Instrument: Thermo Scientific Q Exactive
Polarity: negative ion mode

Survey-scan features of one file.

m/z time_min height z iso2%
221.066 16.07 1.7e5 - -
104.035 16.07 1.5e5 - -
97.000 16.07 1.4e5 - -
169.098 16.07 1.4e5 - -
208.082 16.07 1.3e5 - -
234.098 16.07 1.1e5 - -
220.082 16.07 9.2e4 - -
389.291 16.07 7.9e4 - -
237.942 16.07 6.8e4 - -
152.083 16.07 6.4e4 - -
178.072 16.07 6.2e4 - -
194.068 16.07 5.2e4 - -
192.088 16.07 4.8e4 - -
225.098 16.07 4.6e4 - -
243.098 16.07 4.4e4 - -
193.024 16.07 3.8e4 - -
374.872 16.07 3.7e4 - -
125.044 16.07 3.6e4 - -
115.051 16.07 3.3e4 - -
262.093 16.07 3.2e4 - -
410.868 16.07 3.1e4 - -
215.015 16.07 3.1e4 - -
189.088 16.07 3.1e4 - -
191.104 16.07 3.0e4 - -
208.109 16.08 3.8e4 - -
169.062 16.09 2.8e4 - -
130.957 16.12 4.2e4 - -
396.854 16.12 4.1e4 - -
92.034 16.12 3.0e4 - -
181.091 16.16 2.3e5 - -
135.045 16.16 1.2e5 - -
169.098 16.16 1.2e5 - -
149.065 16.16 2.9e4 - -
149.072 16.16 2.9e4 - -
100.986 16.17 2.8e4 - -
105.046 16.17 2.7e4 - -
156.998 16.18 2.7e5 - -
350.901 16.18 4.1e4 - -
148.044 16.19 4.6e4 - -
130.135 16.19 3.5e4 - -
96.939 16.21 1.1e5 - -
175.946 16.21 8.6e4 - -
155.064 16.22 5.2e4 - -
141.071 16.22 3.9e4 - -
140.964 16.22 3.9e4 - -
95.011 16.22 3.6e4 - -
246.950 16.24 2.7e4 - -
121.041 16.26 3.8e4 - -
174.937 16.27 5.8e4 - -
97.000 16.29 1.5e5 - -
138.980 16.29 4.4e4 - -
149.046 16.29 3.8e4 - -
155.046 16.30 3.6e4 - -
141.030 16.30 3.4e4 - -
92.011 16.31 1.8e5 - -
122.025 16.31 1.2e5 - -
195.087 16.31 5.8e4 - -
167.038 16.31 5.1e4 - -
121.041 16.31 4.0e4 - -
133.997 16.31 3.4e4 - -
215.015 16.31 3.1e4 - -
194.068 16.31 2.9e4 - -
143.991 16.31 2.7e4 - -
165.021 16.31 2.7e4 - -
190.072 16.31 2.6e4 - -
256.910 16.33 2.9e4 - -
136.016 16.33 2.8e4 - -
96.939 16.34 1.3e5 - -
154.939 16.34 6.0e4 - -
94.990 16.38 7.9e4 - -
130.957 16.38 3.8e4 - -
182.988 16.38 3.0e4 - -
299.201 16.38 2.9e4 - -
352.849 16.39 6.0e4 - -
98.956 16.39 4.0e4 - -
119.050 16.41 6.2e4 - -
258.950 16.41 3.2e4 - -
96.939 16.44 1.3e5 - -
275.872 16.47 4.9e4 - -
246.950 16.49 2.8e4 - -
169.062 16.50 2.7e4 - -
135.045 16.51 1.2e5 - -
92.011 16.54 1.8e5 - -
120.988 16.54 7.0e4 - -
121.074 16.54 5.1e4 - -
206.067 16.54 5.1e4 - -
167.038 16.54 4.8e4 - -
195.087 16.54 4.3e4 - -
121.041 16.54 3.7e4 - -
243.098 16.54 3.2e4 - -
104.043 16.54 3.0e4 - -
183.077 16.54 2.9e4 - -
152.046 16.54 2.9e4 - -
149.065 16.54 2.7e4 - -
97.000 16.56 1.4e5 - -
154.940 16.58 6.0e4 - -
108.046 16.59 1.6e5 - -
135.045 16.59 1.6e5 1 -
144.045 16.59 1.6e5 - -
122.025 16.59 1.5e5 - -
235.181 16.59 1.3e5 - -
111.056 16.59 9.3e4 - -
132.057 16.59 7.6e4 - -
138.067 16.59 6.8e4 - -
151.088 16.59 6.6e4 - -
138.056 16.59 5.1e4 - -
125.044 16.59 4.6e4 - -
140.964 16.59 4.3e4 - -
152.083 16.59 4.2e4 - -
135.056 16.59 4.0e4 - -
167.082 16.59 3.8e4 - -
243.179 16.59 3.7e4 - -
227.165 16.59 3.6e4 - -
138.980 16.59 3.5e4 - -
165.078 16.59 3.4e4 - -
133.997 16.59 3.3e4 - -
100.040 16.59 3.2e4 - -
105.046 16.59 2.9e4 - -
202.072 16.59 2.8e4 - -
146.082 16.59 2.7e4 - -
118.993 16.60 1.2e5 - -
94.951 16.61 3.7e4 - -
155.063 16.64 6.1e4 - -
294.906 16.67 6.4e4 - -
478.845 16.67 3.6e4 - -
158.127 16.67 2.8e4 - -
122.994 16.68 3.0e4 - -
234.158 16.68 2.7e4 - -
156.936 16.70 3.8e4 - -
374.847 16.70 3.8e4 - -
100.986 16.70 3.2e4 - -
96.939 16.72 1.3e5 - -
122.025 16.72 1.1e5 - -
141.030 16.72 3.3e4 - -
182.988 16.72 3.0e4 - -
293.997 16.75 3.6e4 - -
336.898 16.75 3.0e4 - -
105.019 16.76 1.8e5 - -
92.011 16.76 1.2e5 - -
122.025 16.76 9.9e4 - -
154.939 16.79 6.0e4 - -
169.098 16.80 1.1e5 - -
151.088 16.80 6.3e4 - -
243.098 16.80 3.7e4 - -
167.082 16.80 3.2e4 - -
137.072 16.80 3.2e4 - -
97.000 16.81 1.2e5 - -
253.924 16.81 5.1e4 - -
315.254 16.81 2.9e4 - -
139.023 16.82 2.6e4 - -
288.949 16.84 3.6e4 - -
121.041 16.84 3.5e4 - -
338.887 16.84 2.7e4 - -
141.071 16.87 4.2e4 - -
95.011 16.87 4.1e4 - -
97.000 16.88 1.2e5 - -
294.993 16.89 1.0e5 - -
155.063 16.89 6.0e4 - -
91.030 16.89 2.7e4 - -
135.045 16.90 2.4e5 - -
348.912 16.90 1.4e5 1 -
270.925 16.90 6.8e4 - -
280.909 16.90 5.4e4 - -
154.940 16.90 5.3e4 - -
140.964 16.90 4.3e4 - -
94.951 16.90 3.8e4 - -
173.045 16.90 2.8e4 - -
198.983 16.92 9.9e4 - -
95.976 16.92 5.1e4 - -
120.041 16.94 3.9e4 - -
122.025 16.95 1.1e5 - -
167.038 16.95 4.9e4 - -
129.031 16.95 2.7e4 - -
88.040 16.96 2.5e5 - -
106.041 16.97 1.7e5 - -
241.181 16.98 3.0e4 - -
121.041 16.99 3.8e4 - -
358.887 17.00 7.4e4 - -
200.943 17.00 7.3e4 - -
350.860 17.00 5.4e4 - -
254.921 17.00 3.2e4 - -
234.913 17.01 2.2e5 - -
330.901 17.01 1.4e5 - -
270.935 17.01 8.5e4 - -
372.971 17.01 5.2e4 - -
96.939 17.02 1.2e5 - -
161.035 17.03 3.1e4 - -
138.980 17.03 2.7e4 - -
123.036 17.06 9.5e4 - -
140.964 17.07 3.5e4 - -
195.087 17.07 3.2e4 - -
243.098 17.07 3.0e4 - -
94.951 17.07 3.0e4 - -
97.000 17.08 1.2e5 - -
180.952 17.08 2.8e4 - -
122.025 17.11 1.5e5 - -
152.046 17.11 3.7e4 - -
186.113 17.11 3.4e4 - -
152.083 17.11 3.3e4 - -
149.072 17.11 3.2e4 - -
